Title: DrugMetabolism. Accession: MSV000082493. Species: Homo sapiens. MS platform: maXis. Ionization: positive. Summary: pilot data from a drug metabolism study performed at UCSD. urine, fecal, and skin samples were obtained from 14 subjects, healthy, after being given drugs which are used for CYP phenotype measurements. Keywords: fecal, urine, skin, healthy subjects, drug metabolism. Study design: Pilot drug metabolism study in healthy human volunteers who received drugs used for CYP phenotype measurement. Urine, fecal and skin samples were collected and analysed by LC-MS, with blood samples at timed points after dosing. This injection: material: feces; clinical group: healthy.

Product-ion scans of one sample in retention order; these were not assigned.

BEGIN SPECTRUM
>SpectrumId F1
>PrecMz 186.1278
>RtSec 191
m/z | RelativeIntensity
---: | ---:
163.1118 | 1000
181.1196 | 394
186.1278 | 173
164.1094 | 167
75.0229 | 138
127.0897 | 119
181.9419 | 93
121.0659 | 83
103.0550 | 77
162.0055 | 74
145.9526 | 54
163.0031 | 51
END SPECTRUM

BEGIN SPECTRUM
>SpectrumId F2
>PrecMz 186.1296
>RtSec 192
m/z | RelativeIntensity
---: | ---:
163.1120 | 1000
186.1256 | 218
145.1016 | 138
181.1203 | 122
89.0359 | 96
83.0790 | 79
127.0890 | 79
163.9350 | 72
126.0560 | 70
75.0203 | 68
135.0794 | 61
79.0196 | 55
93.0334 | 50
END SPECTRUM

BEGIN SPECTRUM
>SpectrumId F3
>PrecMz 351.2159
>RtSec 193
m/z | RelativeIntensity
---: | ---:
351.2107 | 1000
349.1319 | 168
349.1579 | 149
109.0615 | 126
333.2072 | 126
99.1118 | 117
349.2149 | 117
267.0890 | 113
322.0850 | 113
282.1731 | 104
273.1013 | 97
308.9806 | 94
180.0998 | 91
234.1117 | 91
331.0142 | 84
120.0427 | 81
191.0704 | 81
287.0140 | 81
255.1731 | 78
261.0486 | 78
297.1819 | 74
334.2127 | 74
END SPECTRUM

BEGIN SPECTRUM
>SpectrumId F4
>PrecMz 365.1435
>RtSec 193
m/z | RelativeIntensity
---: | ---:
365.1384 | 1000
335.1427 | 65
309.0853 | 60
327.1956 | 59
218.1709 | 52
271.1277 | 51
275.2038 | 51
172.1112 | 49
161.0983 | 48
310.1013 | 48
255.2058 | 46
306.1470 | 44
270.0429 | 43
281.0955 | 43
332.1399 | 41
331.0427 | 40
264.0372 | 38
303.1548 | 38
311.1079 | 38
345.1718 | 38
305.1768 | 36
183.9511 | 35
END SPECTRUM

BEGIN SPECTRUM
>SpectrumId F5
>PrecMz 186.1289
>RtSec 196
m/z | RelativeIntensity
---: | ---:
163.1134 | 1000
145.1012 | 346
186.1293 | 289
127.0893 | 274
181.1233 | 262
103.0518 | 126
84.9522 | 102
146.1149 | 87
132.9652 | 81
164.1196 | 78
169.1226 | 75
145.9255 | 66
75.0219 | 57
143.9556 | 54
155.0000 | 51
END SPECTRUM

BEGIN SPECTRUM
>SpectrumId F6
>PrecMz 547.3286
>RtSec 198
m/z | RelativeIntensity
---: | ---:
547.3297 | 1000
299.1742 | 975
337.1037 | 648
300.1823 | 291
422.2452 | 243
338.1100 | 211
545.3217 | 198
181.0570 | 185
545.1844 | 172
423.2339 | 128
423.2554 | 128
390.0276 | 115
403.1606 | 112
183.1361 | 109
505.1446 | 109
545.2831 | 109
271.2068 | 105
395.1733 | 105
498.0872 | 105
169.1052 | 99
217.0360 | 96
527.2266 | 96
END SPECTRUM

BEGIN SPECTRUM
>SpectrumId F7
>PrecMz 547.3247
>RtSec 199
m/z | RelativeIntensity
---: | ---:
547.3245 | 1000
299.1764 | 776
337.1008 | 289
338.1063 | 201
300.1776 | 185
545.3508 | 155
231.1265 | 99
370.0878 | 99
424.2408 | 97
435.1933 | 97
349.2404 | 90
545.2929 | 90
81.0272 | 83
401.0757 | 81
544.3344 | 81
188.9185 | 76
530.1943 | 76
383.1272 | 74
233.0786 | 72
271.1262 | 65
293.1052 | 65
469.1780 | 65
END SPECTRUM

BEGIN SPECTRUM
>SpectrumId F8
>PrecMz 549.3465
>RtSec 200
m/z | RelativeIntensity
---: | ---:
299.1735 | 1000
547.3249 | 871
549.3408 | 815
300.1782 | 441
337.1015 | 232
424.2542 | 172
509.1858 | 129
425.2699 | 125
423.2603 | 124
338.1127 | 103
301.1709 | 96
238.1415 | 81
396.1187 | 72
547.1823 | 72
261.1024 | 68
302.1893 | 66
405.1901 | 61
523.1796 | 61
177.0872 | 57
339.2241 | 55
365.1466 | 53
458.7278 | 53
END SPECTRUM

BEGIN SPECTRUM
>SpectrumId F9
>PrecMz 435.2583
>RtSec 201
m/z | RelativeIntensity
---: | ---:
207.1108 | 1000
229.1552 | 488
179.1172 | 136
259.1339 | 114
261.1107 | 114
433.1868 | 114
116.0662 | 97
406.0623 | 94
418.1815 | 94
375.1579 | 91
360.2231 | 89
341.2562 | 86
85.0623 | 80
145.0439 | 80
211.1514 | 78
253.1970 | 78
146.0571 | 75
323.2383 | 75
373.6575 | 75
316.9991 | 72
345.1005 | 72
178.0829 | 66
END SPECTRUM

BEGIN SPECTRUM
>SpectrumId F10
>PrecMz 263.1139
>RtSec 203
m/z | RelativeIntensity
---: | ---:
261.1093 | 1000
263.1127 | 414
END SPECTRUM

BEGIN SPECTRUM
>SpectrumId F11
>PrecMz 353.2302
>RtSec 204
m/z | RelativeIntensity
---: | ---:
353.2300 | 1000
331.0602 | 103
101.0541 | 39
295.0829 | 35
305.2515 | 33
309.0806 | 33
181.1199 | 29
258.1066 | 28
323.1931 | 26
275.0522 | 26
285.0614 | 26
319.0541 | 26
209.0704 | 22
160.9805 | 22
337.0772 | 22
276.9663 | 21
291.1445 | 21
313.0639 | 21
347.0054 | 21
348.9767 | 21
155.1411 | 19
179.9914 | 18
END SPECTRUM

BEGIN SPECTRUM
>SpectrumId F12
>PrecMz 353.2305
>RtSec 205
m/z | RelativeIntensity
---: | ---:
353.2314 | 1000
351.2155 | 157
305.1249 | 81
114.0625 | 64
277.0467 | 64
264.9218 | 61
250.0839 | 57
139.0075 | 54
239.1744 | 54
277.1659 | 54
224.1111 | 52
261.1111 | 52
215.0886 | 50
226.1001 | 48
187.0987 | 47
195.8573 | 47
351.1844 | 45
101.0581 | 43
133.0911 | 43
135.1158 | 41
167.0911 | 41
280.1310 | 41
END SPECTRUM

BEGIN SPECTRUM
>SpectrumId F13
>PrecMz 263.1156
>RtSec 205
m/z | RelativeIntensity
---: | ---:
261.1077 | 1000
263.1140 | 295
END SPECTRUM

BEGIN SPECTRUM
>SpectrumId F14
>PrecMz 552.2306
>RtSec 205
m/z | RelativeIntensity
---: | ---:
511.2051 | 1000
493.1958 | 187
527.1901 | 185
413.2394 | 158
395.2273 | 149
431.2581 | 139
494.1992 | 130
512.1989 | 127
529.2029 | 110
331.0624 | 108
295.0895 | 105
550.3386 | 92
411.2138 | 79
530.2169 | 79
535.1990 | 73
549.2900 | 73
550.2921 | 73
333.0602 | 72
171.0990 | 68
452.3660 | 66
264.0739 | 62
313.0949 | 62
END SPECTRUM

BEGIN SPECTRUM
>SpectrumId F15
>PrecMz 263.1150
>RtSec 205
m/z | RelativeIntensity
---: | ---:
261.1090 | 1000
263.1139 | 222
END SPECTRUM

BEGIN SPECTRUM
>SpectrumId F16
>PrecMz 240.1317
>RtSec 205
m/z | RelativeIntensity
---: | ---:
163.0730 | 1000
105.0297 | 202
164.0768 | 120
117.0872 | 93
END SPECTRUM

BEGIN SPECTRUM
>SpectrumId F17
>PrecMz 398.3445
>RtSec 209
m/z | RelativeIntensity
---: | ---:
398.3424 | 1000
396.2586 | 133
381.3160 | 86
338.1095 | 68
379.3042 | 57
224.1653 | 56
377.0275 | 54
372.0143 | 52
163.1514 | 47
227.1498 | 47
301.0258 | 46
210.0442 | 42
333.0698 | 42
347.1040 | 42
201.0484 | 41
217.1057 | 41
239.1104 | 41
337.1022 | 41
357.0091 | 41
124.0743 | 39
124.1146 | 39
178.8007 | 39
END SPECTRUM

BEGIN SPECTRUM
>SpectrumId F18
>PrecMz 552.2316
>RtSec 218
m/z | RelativeIntensity
---: | ---:
529.2164 | 1000
547.2280 | 291
511.2025 | 279
530.2161 | 277
413.2375 | 209
493.1940 | 181
531.2217 | 115
431.2495 | 91
548.2285 | 91
395.2251 | 89
397.2704 | 75
512.2052 | 55
414.2426 | 47
432.2499 | 44
513.2120 | 42
494.1949 | 41
END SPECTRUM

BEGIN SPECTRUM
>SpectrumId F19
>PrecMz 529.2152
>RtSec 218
m/z | RelativeIntensity
---: | ---:
529.2167 | 1000
357.2796 | 403
411.1945 | 382
527.1766 | 208
337.1040 | 188
339.2717 | 171
493.1914 | 171
430.2163 | 150
135.0913 | 126
414.2387 | 123
381.1820 | 119
511.2316 | 119
401.6991 | 116
399.0314 | 113
213.1220 | 106
359.2786 | 106
527.3691 | 106
201.1560 | 102
321.2010 | 102
412.2196 | 102
413.1988 | 99
162.1265 | 96
END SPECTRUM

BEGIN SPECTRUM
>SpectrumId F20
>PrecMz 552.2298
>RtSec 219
m/z | RelativeIntensity
---: | ---:
529.2132 | 1000
530.2172 | 285
547.2254 | 264
493.1973 | 158
511.2014 | 145
413.2367 | 110
431.2480 | 100
548.2278 | 90
531.2185 | 89
512.2001 | 72
395.2211 | 71
397.2708 | 57
549.2253 | 46
516.3151 | 44
513.2078 | 42
END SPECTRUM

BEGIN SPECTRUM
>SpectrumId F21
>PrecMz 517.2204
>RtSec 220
m/z | RelativeIntensity
---: | ---:
142.9359 | 1000
517.2202 | 454
397.2665 | 156
187.0700 | 126
156.0743 | 107
434.1890 | 107
515.2261 | 107
318.1073 | 104
502.5062 | 104
168.1042 | 101
351.0202 | 101
468.7526 | 101
515.3178 | 101
226.1421 | 92
180.0871 | 89
399.3211 | 89
329.2141 | 86
411.2245 | 86
417.1571 | 86
339.0283 | 83
108.0465 | 80
401.0168 | 80
END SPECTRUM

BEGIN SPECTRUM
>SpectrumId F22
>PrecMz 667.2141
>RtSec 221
m/z | RelativeIntensity
---: | ---:
337.1033 | 1000
353.1024 | 979
354.0987 | 162
338.1112 | 116
265.1858 | 62
242.1877 | 57
579.1515 | 57
430.9599 | 56
622.0230 | 56
356.6700 | 54
587.2635 | 52
290.1114 | 49
337.1456 | 49
564.9377 | 48
570.1777 | 46
606.2237 | 46
262.1452 | 44
303.1666 | 44
329.1172 | 44
333.2096 | 44
454.2144 | 44
502.2266 | 44
END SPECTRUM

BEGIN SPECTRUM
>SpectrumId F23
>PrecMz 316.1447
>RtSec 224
m/z | RelativeIntensity
---: | ---:
149.0562 | 1000
180.1049 | 202
181.1021 | 95
304.1687 | 91
240.0511 | 86
241.0493 | 72
255.1663 | 72
274.1022 | 72
242.0750 | 63
134.0906 | 61
261.0061 | 59
124.0692 | 57
303.1758 | 57
213.0323 | 55
285.0369 | 55
150.0652 | 53
178.0839 | 42
139.0702 | 40
169.0810 | 40
292.9473 | 40
END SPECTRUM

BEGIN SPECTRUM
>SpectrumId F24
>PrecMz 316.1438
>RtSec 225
m/z | RelativeIntensity
---: | ---:
149.0566 | 1000
180.0993 | 750
242.0681 | 144
297.1509 | 89
240.0540 | 84
273.0099 | 77
212.9946 | 74
174.0887 | 70
225.0563 | 70
302.1716 | 67
181.1002 | 60
151.1047 | 58
169.0664 | 58
304.1717 | 58
105.0282 | 55
207.0488 | 55
224.0559 | 53
138.0850 | 50
303.1642 | 50
230.0902 | 48
274.2217 | 48
196.0520 | 46
END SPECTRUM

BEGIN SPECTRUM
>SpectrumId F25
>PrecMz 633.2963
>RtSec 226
m/z | RelativeIntensity
---: | ---:
633.2935 | 1000
631.2823 | 614
508.2235 | 245
347.1226 | 215
303.1677 | 146
365.1383 | 146
329.1242 | 141
349.1438 | 129
401.1361 | 116
631.3544 | 116
180.0984 | 114
367.1629 | 114
509.1577 | 96
512.2008 | 93
454.1978 | 91
513.2316 | 86
321.1134 | 83
601.0445 | 81
630.6420 | 81
369.2364 | 78
564.9718 | 76
510.7885 | 73
END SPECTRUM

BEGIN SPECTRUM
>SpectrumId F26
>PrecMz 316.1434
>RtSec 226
m/z | RelativeIntensity
---: | ---:
180.0997 | 1000
149.0556 | 748
303.1661 | 162
134.0912 | 138
204.0333 | 128
242.0688 | 92
259.1051 | 88
96.0753 | 86
124.0699 | 76
275.0785 | 66
189.0880 | 58
222.0466 | 58
294.1324 | 58
188.0517 | 56
203.0053 | 56
236.0539 | 56
263.0986 | 56
170.0436 | 54
240.0510 | 52
246.1561 | 52
150.0718 | 50
181.1017 | 48
END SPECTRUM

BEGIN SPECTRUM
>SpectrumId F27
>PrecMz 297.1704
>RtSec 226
m/z | RelativeIntensity
---: | ---:
180.0986 | 1000
166.0828 | 365
126.0883 | 238
271.1435 | 188
168.0990 | 147
154.0728 | 138
172.0823 | 131
125.0792 | 114
131.0723 | 114
163.0819 | 102
164.0703 | 93
293.1877 | 93
167.0859 | 74
181.1081 | 71
85.0658 | 67
127.0962 | 67
129.0738 | 60
173.0869 | 59
235.1293 | 59
121.0981 | 55
206.1295 | 50
273.1541 | 48
END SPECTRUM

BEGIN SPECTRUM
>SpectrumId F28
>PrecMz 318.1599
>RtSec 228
m/z | RelativeIntensity
---: | ---:
180.0975 | 1000
137.0559 | 150
256.2733 | 107
204.0359 | 95
163.0606 | 92
193.0011 | 92
169.9862 | 89
242.0705 | 89
299.2045 | 89
221.1630 | 86
221.1255 | 80
287.1300 | 80
293.0191 | 80
191.0437 | 76
185.0348 | 70
210.0457 | 70
225.0686 | 70
307.0732 | 70
149.0493 | 67
243.1718 | 67
127.1066 | 64
150.0610 | 64
END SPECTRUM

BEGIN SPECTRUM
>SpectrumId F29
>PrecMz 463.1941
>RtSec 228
m/z | RelativeIntensity
---: | ---:
463.1951 | 1000
180.1007 | 134
359.6706 | 82
400.0270 | 79
140.9562 | 77
461.2474 | 77
299.2126 | 70
407.1826 | 70
347.1880 | 68
405.1800 | 68
107.0727 | 66
167.0940 | 66
123.0421 | 63
377.1934 | 63
390.7196 | 61
175.1464 | 59
347.1143 | 59
370.1299 | 59
136.9181 | 57
283.1107 | 54
289.1017 | 54
291.1725 | 54
END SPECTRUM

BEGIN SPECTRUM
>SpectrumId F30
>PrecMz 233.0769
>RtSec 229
m/z | RelativeIntensity
---: | ---:
233.0773 | 1000
150.0435 | 108
149.0144 | 73
207.0102 | 64
231.1181 | 64
215.1129 | 61
190.9551 | 47
END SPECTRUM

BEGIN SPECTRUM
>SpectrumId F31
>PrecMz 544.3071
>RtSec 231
m/z | RelativeIntensity
---: | ---:
162.1102 | 1000
544.3141 | 237
341.2024 | 136
163.1117 | 101
337.1056 | 91
314.0168 | 87
485.2349 | 75
472.2664 | 73
111.0767 | 71
201.1286 | 71
484.1747 | 71
499.5744 | 71
512.3216 | 71
401.0252 | 69
486.2403 | 63
438.8149 | 61
337.2087 | 59
511.4259 | 59
378.9959 | 55
319.2618 | 53
392.2156 | 53
415.2668 | 53
END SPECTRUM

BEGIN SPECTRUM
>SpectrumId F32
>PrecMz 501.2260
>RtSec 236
m/z | RelativeIntensity
---: | ---:
142.9340 | 1000
498.1828 | 186
295.1692 | 98
501.2292 | 88
225.2089 | 81
358.0531 | 79
289.1465 | 72
361.1777 | 67
499.1889 | 67
499.3187 | 65
196.1190 | 60
245.2245 | 58
184.1069 | 56
467.7730 | 56
261.1093 | 53
264.1960 | 53
130.0618 | 51
168.0166 | 51
206.0819 | 51
275.1805 | 51
455.3203 | 51
144.9432 | 49
END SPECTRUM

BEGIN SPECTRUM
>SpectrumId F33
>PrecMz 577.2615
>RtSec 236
m/z | RelativeIntensity
---: | ---:
513.2178 | 1000
531.2286 | 236
514.2242 | 228
495.2050 | 221
415.2556 | 186
433.2601 | 159
496.2092 | 112
515.2163 | 88
532.2336 | 61
227.1290 | 58
337.0984 | 49
154.9324 | 48
397.2495 | 48
349.0681 | 47
387.2328 | 44
END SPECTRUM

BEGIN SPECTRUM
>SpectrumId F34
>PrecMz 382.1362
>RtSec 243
m/z | RelativeIntensity
---: | ---:
382.1325 | 1000
380.1950 | 253
159.1161 | 225
215.0669 | 191
179.0097 | 157
340.0172 | 157
201.1255 | 129
360.0004 | 129
361.0020 | 129
341.0163 | 124
365.3151 | 124
379.9251 | 124
266.2162 | 118
317.6704 | 118
339.1360 | 118
380.0487 | 118
349.1909 | 112
251.1508 | 101
259.0783 | 101
215.1243 | 96
320.8777 | 96
365.2039 | 96
END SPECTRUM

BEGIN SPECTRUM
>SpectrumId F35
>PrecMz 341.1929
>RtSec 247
m/z | RelativeIntensity
---: | ---:
341.1966 | 1000
163.0702 | 311
339.2692 | 300
321.2569 | 145
339.1143 | 127
325.2000 | 117
133.0646 | 84
173.1338 | 84
331.7131 | 79
189.0998 | 76
317.1520 | 74
297.1972 | 71
237.1092 | 69
83.0710 | 64
324.2846 | 64
269.0987 | 61
298.2262 | 61
163.0256 | 59
211.1459 | 59
156.0878 | 56
317.1841 | 53
319.1375 | 53
END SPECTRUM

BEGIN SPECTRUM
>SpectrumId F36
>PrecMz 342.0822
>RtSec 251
m/z | RelativeIntensity
---: | ---:
149.0567 | 1000
283.0255 | 934
105.0291 | 756
342.0822 | 287
238.9995 | 196
265.0133 | 160
150.0598 | 135
340.1163 | 86
106.0339 | 83
212.9807 | 69
281.0298 | 65
200.9817 | 63
182.9666 | 58
284.0295 | 57
285.0275 | 52
END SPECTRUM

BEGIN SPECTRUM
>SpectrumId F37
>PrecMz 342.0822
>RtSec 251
m/z | RelativeIntensity
---: | ---:
105.0292 | 1000
149.0560 | 996
283.0244 | 938
239.0015 | 192
284.0271 | 174
265.0158 | 172
342.0826 | 150
150.0612 | 117
281.0313 | 105
285.0258 | 91
340.1144 | 88
106.0316 | 76
163.0733 | 62
212.9787 | 54
267.0152 | 53
200.9855 | 45
240.0020 | 43
END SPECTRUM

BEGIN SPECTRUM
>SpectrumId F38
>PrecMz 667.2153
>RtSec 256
m/z | RelativeIntensity
---: | ---:
337.1050 | 1000
338.1048 | 195
353.1034 | 111
339.2563 | 47
233.0800 | 42
END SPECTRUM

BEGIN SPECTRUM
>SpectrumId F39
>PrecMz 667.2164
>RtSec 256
m/z | RelativeIntensity
---: | ---:
337.1038 | 1000
338.1084 | 237
353.1016 | 113
337.0668 | 50
END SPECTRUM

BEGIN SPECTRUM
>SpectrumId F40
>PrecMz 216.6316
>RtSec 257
m/z | RelativeIntensity
---: | ---:
105.0292 | 1000
207.0518 | 629
127.0673 | 426
174.9535 | 426
147.9592 | 407
END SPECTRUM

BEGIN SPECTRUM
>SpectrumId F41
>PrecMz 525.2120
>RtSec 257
m/z | RelativeIntensity
---: | ---:
525.2060 | 1000
305.0957 | 114
522.3381 | 94
522.2387 | 92
300.2495 | 87
496.2280 | 85
375.0871 | 80
409.1418 | 75
338.2201 | 70
345.9363 | 70
523.3739 | 70
471.2371 | 68
481.2473 | 68
330.8824 | 65
169.0996 | 63
491.3816 | 61
108.0890 | 58
173.1364 | 58
384.0031 | 58
407.1059 | 58
468.1935 | 58
522.4217 | 58
END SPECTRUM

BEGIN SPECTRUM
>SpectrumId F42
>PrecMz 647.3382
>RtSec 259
m/z | RelativeIntensity
---: | ---:
337.1036 | 1000
644.0051 | 271
234.9494 | 94
338.1027 | 80
644.2739 | 60
337.8643 | 58
159.0803 | 56
121.0958 | 55
641.9874 | 55
194.9464 | 53
644.3408 | 53
548.2144 | 51
177.1086 | 48
339.0814 | 46
349.3535 | 46
83.0162 | 44
133.0834 | 44
136.9174 | 44
272.1063 | 44
376.1140 | 44
626.6662 | 44
351.0474 | 43
END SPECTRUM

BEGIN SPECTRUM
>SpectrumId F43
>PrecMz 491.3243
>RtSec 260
m/z | RelativeIntensity
---: | ---:
489.3377 | 1000
491.3264 | 286
489.2838 | 178
381.2068 | 99
318.1411 | 93
434.0569 | 93
197.0150 | 90
352.2006 | 90
297.1586 | 87
163.1451 | 84
178.1664 | 84
393.6978 | 84
317.1213 | 81
347.2206 | 81
479.3483 | 78
489.1949 | 78
243.2179 | 75
211.1749 | 72
270.8840 | 72
475.2919 | 72
261.1165 | 69
278.2841 | 69
END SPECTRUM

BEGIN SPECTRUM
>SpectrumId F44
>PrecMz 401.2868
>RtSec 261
m/z | RelativeIntensity
---: | ---:
401.2881 | 1000
376.9994 | 67
345.1443 | 58
387.0079 | 46
399.3044 | 42
373.2023 | 35
306.9819 | 34
328.9797 | 33
377.2128 | 32
340.2394 | 29
357.9956 | 28
366.9864 | 27
262.0721 | 26
238.8887 | 24
247.0447 | 24
263.1689 | 24
377.9903 | 24
381.3219 | 24
311.2103 | 23
263.9842 | 21
278.1220 | 21
327.1542 | 21
END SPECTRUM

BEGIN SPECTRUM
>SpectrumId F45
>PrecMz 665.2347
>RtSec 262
m/z | RelativeIntensity
---: | ---:
351.1200 | 1000
337.1046 | 843
352.1221 | 240
338.1083 | 197
663.4504 | 108
240.9144 | 73
663.4021 | 71
233.0843 | 69
244.1481 | 67
338.8593 | 67
196.1293 | 65
441.2825 | 65
455.1721 | 63
454.2846 | 61
279.8202 | 59
339.1093 | 53
372.2054 | 49
399.1969 | 49
517.7621 | 49
581.2757 | 49
420.2181 | 47
445.0016 | 47
END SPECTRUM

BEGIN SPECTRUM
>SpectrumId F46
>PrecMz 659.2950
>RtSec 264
m/z | RelativeIntensity
---: | ---:
345.1754 | 1000
337.1051 | 330
346.1859 | 233
149.0057 | 123
255.0531 | 100
448.1912 | 97
534.5874 | 94
306.9716 | 91
317.1378 | 91
492.3248 | 91
503.3104 | 91
622.0324 | 91
163.0749 | 84
309.3005 | 84
411.2939 | 84
171.0975 | 81
365.1421 | 81
457.3032 | 81
289.1190 | 78
423.2108 | 78
428.6945 | 78
329.2012 | 74
END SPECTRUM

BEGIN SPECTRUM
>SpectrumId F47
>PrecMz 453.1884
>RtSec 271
m/z | RelativeIntensity
---: | ---:
453.1924 | 1000
304.2038 | 85
164.1282 | 83
404.0665 | 78
125.0992 | 75
409.1200 | 75
384.3286 | 70
321.1801 | 67
173.1111 | 65
413.1820 | 65
292.1487 | 62
313.1451 | 62
145.0231 | 59
328.2264 | 59
451.2756 | 59
195.1721 | 57
267.0953 | 57
410.1455 | 57
417.6907 | 54
434.8573 | 54
133.0883 | 52
157.0763 | 52
END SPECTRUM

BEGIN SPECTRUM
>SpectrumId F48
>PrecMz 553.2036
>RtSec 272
m/z | RelativeIntensity
---: | ---:
553.2041 | 1000
551.3196 | 102
551.6555 | 86
431.1699 | 67
551.4034 | 59
365.1342 | 44
333.1003 | 42
144.0717 | 41
551.5682 | 39
528.9252 | 35
550.3455 | 29
147.0796 | 25
493.2649 | 24
550.6211 | 24
162.0443 | 23
432.1744 | 22
143.1061 | 21
392.2246 | 21
201.1070 | 21
249.1825 | 21
177.1111 | 19
252.0884 | 19
END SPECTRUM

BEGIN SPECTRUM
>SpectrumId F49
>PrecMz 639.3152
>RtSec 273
m/z | RelativeIntensity
---: | ---:
365.1347 | 1000
297.1667 | 619
366.1382 | 227
637.7068 | 145
298.1686 | 133
133.0829 | 99
637.3649 | 59
299.1666 | 48
407.2108 | 44
89.0544 | 40
END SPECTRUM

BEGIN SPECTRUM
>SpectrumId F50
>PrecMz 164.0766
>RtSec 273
m/z | RelativeIntensity
---: | ---:
105.0287 | 1000
164.0766 | 330
106.0316 | 96
END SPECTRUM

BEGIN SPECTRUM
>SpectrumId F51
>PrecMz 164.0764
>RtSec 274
m/z | RelativeIntensity
---: | ---:
105.0293 | 1000
164.0760 | 376
106.0330 | 87
END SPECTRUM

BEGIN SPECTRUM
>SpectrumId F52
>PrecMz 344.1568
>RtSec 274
m/z | RelativeIntensity
---: | ---:
163.0729 | 1000
105.0292 | 128
164.0762 | 102
END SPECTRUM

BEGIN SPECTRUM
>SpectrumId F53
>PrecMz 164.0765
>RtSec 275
m/z | RelativeIntensity
---: | ---:
105.0296 | 1000
164.0767 | 410
106.0321 | 74
END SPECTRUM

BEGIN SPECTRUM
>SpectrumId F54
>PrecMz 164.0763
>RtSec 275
m/z | RelativeIntensity
---: | ---:
105.0290 | 1000
164.0769 | 364
106.0308 | 110
END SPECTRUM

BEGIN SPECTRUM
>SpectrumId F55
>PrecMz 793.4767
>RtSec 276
m/z | RelativeIntensity
---: | ---:
793.4728 | 1000
790.9941 | 122
791.4927 | 110
455.2267 | 69
133.0816 | 53
291.2293 | 46
790.4611 | 45
89.0554 | 42
177.1082 | 35
210.1204 | 31
287.1793 | 23
365.1324 | 23
166.0876 | 23
451.2336 | 23
188.1072 | 22
221.1385 | 19
199.1249 | 19
247.2052 | 17
155.0965 | 14
165.0861 | 14
87.0376 | 13
760.9632 | 12
END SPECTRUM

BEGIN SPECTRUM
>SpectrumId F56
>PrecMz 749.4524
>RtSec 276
m/z | RelativeIntensity
---: | ---:
749.4487 | 1000
746.9704 | 159
747.4704 | 114
133.0822 | 57
177.1109 | 41
746.4449 | 31
89.0565 | 31
221.1366 | 24
291.2323 | 23
738.9537 | 18
309.1919 | 17
175.0943 | 17
210.1160 | 15
265.1622 | 15
199.1255 | 15
243.1462 | 12
738.4612 | 12
146.0932 | 12
247.2004 | 11
188.1041 | 11
166.0867 | 11
124.0750 | 11
END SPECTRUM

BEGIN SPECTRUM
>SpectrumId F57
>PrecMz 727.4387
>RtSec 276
m/z | RelativeIntensity
---: | ---:
727.4346 | 1000
724.9541 | 118
725.4621 | 76
133.0836 | 69
177.1099 | 65
291.2331 | 35
89.0543 | 30
247.2088 | 30
221.1351 | 26
716.9382 | 20
724.4299 | 19
265.1621 | 17
199.1252 | 16
243.1513 | 15
155.0995 | 14
127.1415 | 14
124.0751 | 14
144.0744 | 14
273.2286 | 14
209.1160 | 13
335.2576 | 12
317.2498 | 12
END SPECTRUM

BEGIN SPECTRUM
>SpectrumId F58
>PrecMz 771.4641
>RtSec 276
m/z | RelativeIntensity
---: | ---:
771.4588 | 1000
768.9781 | 130
769.4844 | 116
291.2336 | 33
89.0540 | 31
177.1116 | 28
768.4543 | 28
427.1065 | 28
221.1355 | 28
133.0835 | 22
265.1621 | 16
365.1332 | 15
445.1208 | 14
451.2317 | 14
738.9599 | 14
87.0390 | 13
243.1520 | 12
209.1135 | 12
188.0959 | 11
287.1805 | 11
146.0941 | 11
85.0965 | 11
END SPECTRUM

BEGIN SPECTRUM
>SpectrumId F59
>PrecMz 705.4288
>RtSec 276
m/z | RelativeIntensity
---: | ---:
365.1360 | 1000
366.1391 | 193
705.4213 | 113
END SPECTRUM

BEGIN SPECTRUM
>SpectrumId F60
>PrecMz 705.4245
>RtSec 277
m/z | RelativeIntensity
---: | ---:
365.1363 | 1000
705.4219 | 285
366.1393 | 202
END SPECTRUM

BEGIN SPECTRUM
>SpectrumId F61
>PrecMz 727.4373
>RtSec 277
m/z | RelativeIntensity
---: | ---:
727.4359 | 1000
724.9549 | 122
725.4594 | 89
177.1086 | 40
133.0834 | 35
89.0543 | 27
247.2035 | 23
291.2265 | 20
724.4222 | 18
166.0878 | 17
221.1366 | 15
451.2296 | 13
694.9274 | 13
407.2032 | 12
155.0965 | 11
85.0963 | 11
716.9539 | 11
131.0681 | 11
716.4421 | 10
232.1303 | 10
254.1437 | 9
265.1700 | 9
END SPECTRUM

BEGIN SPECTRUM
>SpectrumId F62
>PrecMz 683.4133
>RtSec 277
m/z | RelativeIntensity
---: | ---:
683.4088 | 1000
680.9274 | 68
681.4305 | 60
177.1106 | 48
133.0825 | 46
366.1385 | 37
365.1360 | 32
221.1371 | 25
291.2310 | 20
680.3951 | 20
243.1498 | 17
247.2065 | 17
89.0547 | 16
338.1080 | 16
165.0897 | 14
337.1083 | 14
199.1238 | 14
210.1149 | 11
144.0736 | 11
672.4190 | 10
87.0379 | 9
265.1658 | 9
END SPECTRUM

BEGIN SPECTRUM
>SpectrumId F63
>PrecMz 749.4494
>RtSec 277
m/z | RelativeIntensity
---: | ---:
749.4458 | 1000
747.4719 | 89
746.9698 | 86
177.1115 | 49
746.4380 | 27
166.0871 | 21
133.0824 | 20
188.1030 | 20
89.0575 | 20
291.2322 | 19
738.9615 | 17
221.1393 | 15
175.0935 | 14
333.2176 | 13
407.2075 | 13
210.1123 | 11
309.1894 | 11
247.1989 | 9
713.9080 | 9
738.4388 | 9
134.0886 | 9
451.2275 | 9
END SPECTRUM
